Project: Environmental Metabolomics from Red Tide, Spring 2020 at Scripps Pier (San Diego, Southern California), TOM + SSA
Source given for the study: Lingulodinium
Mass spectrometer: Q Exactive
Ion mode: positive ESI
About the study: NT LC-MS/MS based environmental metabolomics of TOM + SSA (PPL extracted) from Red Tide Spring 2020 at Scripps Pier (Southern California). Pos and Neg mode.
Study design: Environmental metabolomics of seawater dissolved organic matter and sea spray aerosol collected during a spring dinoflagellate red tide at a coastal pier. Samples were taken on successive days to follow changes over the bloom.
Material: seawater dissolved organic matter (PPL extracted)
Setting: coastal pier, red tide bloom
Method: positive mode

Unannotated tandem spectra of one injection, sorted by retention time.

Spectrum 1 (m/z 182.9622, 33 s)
m/z|интенсивность
99.9803|35
100.9810|74
113.9640|85
117.9908|417
118.9917|999
128.0194|42
130.9976|89
134.9990|62
136.0011|191
137.0022|510
140.0028|368
142.0079|95
142.0350|96
149.0081|599
160.0185|47
160.0450|42
162.9939|39
168.0893|61

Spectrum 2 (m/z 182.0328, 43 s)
m/z|интенсивность
99.9803|92
117.9907|999
136.0011|495
141.0065|100
159.0171|49

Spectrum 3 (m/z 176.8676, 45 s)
m/z|интенсивность
80.9485|873
82.9455|379
117.9909|65
118.0353|70
121.9854|130
136.0011|999
136.0456|41
139.9958|76
154.0116|537
159.0164|32

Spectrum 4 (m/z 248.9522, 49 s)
m/z|интенсивность
80.9484|50
82.9455|89
96.9222|384
100.0249|38
105.0039|45
110.0091|75
128.0195|418
130.0168|238
146.0299|35
182.9569|31
201.9245|32
202.9205|999
210.9520|37
211.9530|267
220.9311|599
225.9365|803
234.9694|35
243.9472|134

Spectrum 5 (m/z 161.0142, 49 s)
m/z|интенсивность
101.9774|102
119.9878|999
137.9982|443
143.0036|37

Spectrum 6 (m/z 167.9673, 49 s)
m/z|интенсивность
100.0250|58
105.0035|96
117.9908|137
118.0353|129
121.9855|500
121.9933|124
124.0634|58
126.8958|88
131.0196|104
136.0012|999
136.0758|327
139.9955|298
145.0091|252
145.0350|254
150.0171|93
150.0552|101
154.0116|754
163.0206|87

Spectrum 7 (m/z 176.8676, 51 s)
m/z|интенсивность
80.9484|999
82.9455|432
117.9907|41
118.0352|38
121.9852|142
136.0011|493
139.9955|75
154.0116|344

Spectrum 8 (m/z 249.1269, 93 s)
m/z|интенсивность
84.0449|44
84.0813|123
86.0969|659
104.0532|427
110.0716|120
129.1023|64
130.0500|35
133.0318|220
150.0583|999
155.1178|104
156.0768|135
158.0978|34
187.1230|88
201.1233|82
203.1213|74
231.1134|52
249.1252|519

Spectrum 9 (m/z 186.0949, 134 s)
m/z|интенсивность
86.0969|72
91.0547|31
98.0969|36
111.0807|47
112.0872|39
120.0571|260
126.0914|35
133.0523|32
134.0601|207
135.0681|143
137.0600|40
151.0628|108
157.0724|84
159.0554|40
160.0631|63
165.0840|999
168.1016|80
186.0950|847

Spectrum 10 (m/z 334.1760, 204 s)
m/z|интенсивность
84.0450|47
84.0813|154
86.0970|455
110.0716|63
116.0709|399
120.0810|486
129.1023|115
141.1022|678
150.0582|57
157.1335|160
166.0862|97
169.0971|416
185.1285|52
187.1077|140
191.1179|166
221.0924|40
263.1390|999
334.1727|659

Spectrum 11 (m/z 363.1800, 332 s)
m/z|интенсивность
87.0446|490
149.0597|274
161.0961|242
173.0960|424
191.0704|286
243.1009|163
245.0802|167
261.1115|195
267.1377|146
281.1533|202
285.1484|366
289.1070|313
299.1638|318
303.1589|509
309.1483|167
327.1589|609
345.1696|999
363.1781|831

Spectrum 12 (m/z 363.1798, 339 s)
m/z|интенсивность
86.0970|106
87.0446|257
107.0859|95
119.0857|88
149.0598|145
161.0960|90
173.0959|127
191.0705|135
245.0808|106
261.1115|144
281.1535|119
285.1486|181
289.1072|180
299.1635|146
303.1591|421
327.1595|287
345.1695|649
363.1783|999

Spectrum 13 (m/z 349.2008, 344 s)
m/z|интенсивность
79.0549|293
81.0705|459
86.0970|361
91.0548|326
93.0704|340
95.0860|289
105.0703|330
107.0860|307
109.0652|528
119.0857|328
121.0651|312
131.0857|286
161.0961|289
285.1491|324
313.1804|301
331.1539|396
331.1911|338
349.2001|999

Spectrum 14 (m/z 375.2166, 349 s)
m/z|интенсивность
79.0548|848
81.0705|604
86.0970|722
91.0547|896
93.0704|809
95.0496|619
97.0653|530
105.0702|782
107.0495|999
109.0651|806
113.0600|555
117.0702|761
119.0857|582
131.0856|725
135.0805|520
145.1011|555
357.2067|584
375.2200|642

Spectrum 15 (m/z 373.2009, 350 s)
m/z|интенсивность
79.0549|660
81.0705|522
86.0970|999
91.0548|681
93.0703|613
95.0496|585
105.0703|636
107.0495|690
109.0652|867
117.0702|473
119.0858|470
123.0806|463
131.0856|538
135.0804|464
147.0804|547
161.0959|466
355.1919|514
373.2009|945

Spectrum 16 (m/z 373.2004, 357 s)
m/z|интенсивность
79.0549|147
81.0705|156
86.0970|266
91.0547|159
93.0704|164
95.0497|142
105.0703|168
107.0496|196
109.0652|257
117.0702|146
119.0858|135
129.0701|131
131.0857|154
135.0805|129
147.0806|141
161.0960|130
355.1933|159
373.2017|999

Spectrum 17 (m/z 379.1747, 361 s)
m/z|интенсивность
83.0497|120
86.0970|168
101.0602|258
129.0549|125
145.1012|104
149.0597|134
173.0962|274
179.0339|985
187.1118|140
189.0909|138
205.1223|139
233.1170|246
235.0963|103
259.0964|259
315.1590|178
333.1696|262
361.1631|221
379.1724|999

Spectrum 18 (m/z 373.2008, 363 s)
m/z|интенсивность
79.0549|296
81.0705|300
86.0970|434
91.0548|302
93.0704|300
95.0496|232
105.0703|346
107.0495|350
107.0859|285
109.0652|422
117.0701|258
119.0858|260
129.0701|262
131.0857|288
135.0805|244
147.0805|252
355.1937|295
373.2044|999

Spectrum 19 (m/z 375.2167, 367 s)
m/z|интенсивность
79.0549|908
81.0341|480
81.0705|593
91.0547|897
93.0704|999
95.0496|578
105.0703|838
107.0495|800
107.0859|615
109.0651|628
117.0701|844
119.0858|674
129.0700|560
131.0856|764
133.1012|495
135.0805|570
357.2067|497
375.2180|676

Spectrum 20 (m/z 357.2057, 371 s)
m/z|интенсивность
79.0548|780
81.0705|618
91.0547|782
93.0704|784
95.0860|609
105.0703|747
107.0495|712
107.0859|554
109.0651|642
117.0702|766
119.0858|636
129.0700|710
131.0856|783
143.0855|628
145.1011|633
157.1011|546
339.1961|717
357.2040|999

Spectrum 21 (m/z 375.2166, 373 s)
m/z|интенсивность
79.0548|878
81.0705|691
91.0547|867
93.0704|999
95.0496|615
95.0860|527
105.0703|861
107.0495|842
109.0651|619
117.0701|818
119.0857|676
129.0700|576
131.0856|785
133.1012|510
135.0805|544
145.1012|506
357.2063|554
375.2159|604

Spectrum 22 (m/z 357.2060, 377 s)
m/z|интенсивность
79.0549|950
81.0705|542
91.0547|814
93.0704|730
95.0496|542
95.0860|555
105.0703|814
107.0495|984
117.0701|634
119.0858|638
129.0700|624
131.0856|709
135.0442|539
143.0856|638
145.1013|649
254.2114|614
339.1959|641
357.2058|999

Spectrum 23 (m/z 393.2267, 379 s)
m/z|интенсивность
79.0549|246
81.0705|222
86.0970|164
91.0547|225
93.0704|256
95.0497|208
95.0860|171
105.0703|214
107.0495|223
107.0860|147
109.0652|209
117.0701|156
119.0858|204
121.0651|155
131.0856|193
147.0804|159
375.2162|162
393.2246|999

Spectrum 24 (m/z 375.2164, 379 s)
m/z|интенсивность
79.0548|999
81.0705|683
91.0547|944
93.0704|992
95.0496|649
105.0702|997
107.0495|750
107.0859|570
109.0651|667
117.0701|814
119.0857|694
129.0701|663
131.0856|879
133.0648|669
145.1012|586
147.0804|590
357.2065|692
375.2156|955

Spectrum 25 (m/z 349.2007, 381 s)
m/z|интенсивность
79.0549|290
81.0705|252
91.0547|170
93.0704|310
95.0496|326
105.0703|194
107.0495|412
109.0651|312
119.0857|149
121.0650|999
131.0856|139
133.1012|139
149.0598|433
149.0961|261
161.0961|177
303.1594|155
331.1891|139
349.1984|529

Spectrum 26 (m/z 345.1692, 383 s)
m/z|интенсивность
81.0705|79
95.0860|77
107.0859|82
109.0651|79
123.0806|84
165.0548|91
217.1230|87
231.1376|105
241.1220|82
245.1169|170
259.1328|471
281.1539|78
285.1483|114
287.1276|999
299.1652|79
309.2614|225
327.1593|167
345.1647|553

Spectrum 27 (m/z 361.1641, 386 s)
m/z|интенсивность
81.0705|129
83.0498|246
93.0704|146
95.0860|150
105.0703|136
119.0858|146
145.1013|132
173.0961|126
255.1384|192
259.0967|156
269.1541|144
283.1326|288
297.1488|293
301.1435|452
315.1591|273
325.1438|398
343.1539|758
361.1628|999

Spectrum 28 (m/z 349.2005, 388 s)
m/z|интенсивность
79.0548|376
81.0704|520
91.0547|285
93.0703|405
95.0496|367
105.0702|282
107.0495|706
109.0651|643
119.0857|276
121.0649|957
133.1012|242
149.0597|420
149.0961|304
161.0961|297
303.1592|241
331.1532|243
331.1903|325
349.1992|999

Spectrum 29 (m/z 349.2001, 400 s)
m/z|интенсивность
79.0549|174
81.0705|249
91.0547|115
93.0704|170
95.0496|110
105.0703|129
107.0495|232
107.0859|102
109.0651|270
119.0858|117
121.0650|467
131.0856|100
149.0598|211
149.0961|170
161.0961|140
313.1802|131
331.1905|141
349.1990|999

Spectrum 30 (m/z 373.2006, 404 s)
m/z|интенсивность
79.0549|330
81.0705|322
86.0970|263
91.0547|344
93.0704|339
95.0497|311
105.0703|370
107.0495|386
109.0651|372
117.0702|287
129.0701|272
131.0857|319
143.0855|265
147.0805|278
161.0960|284
337.1795|263
355.1905|459
373.2048|999
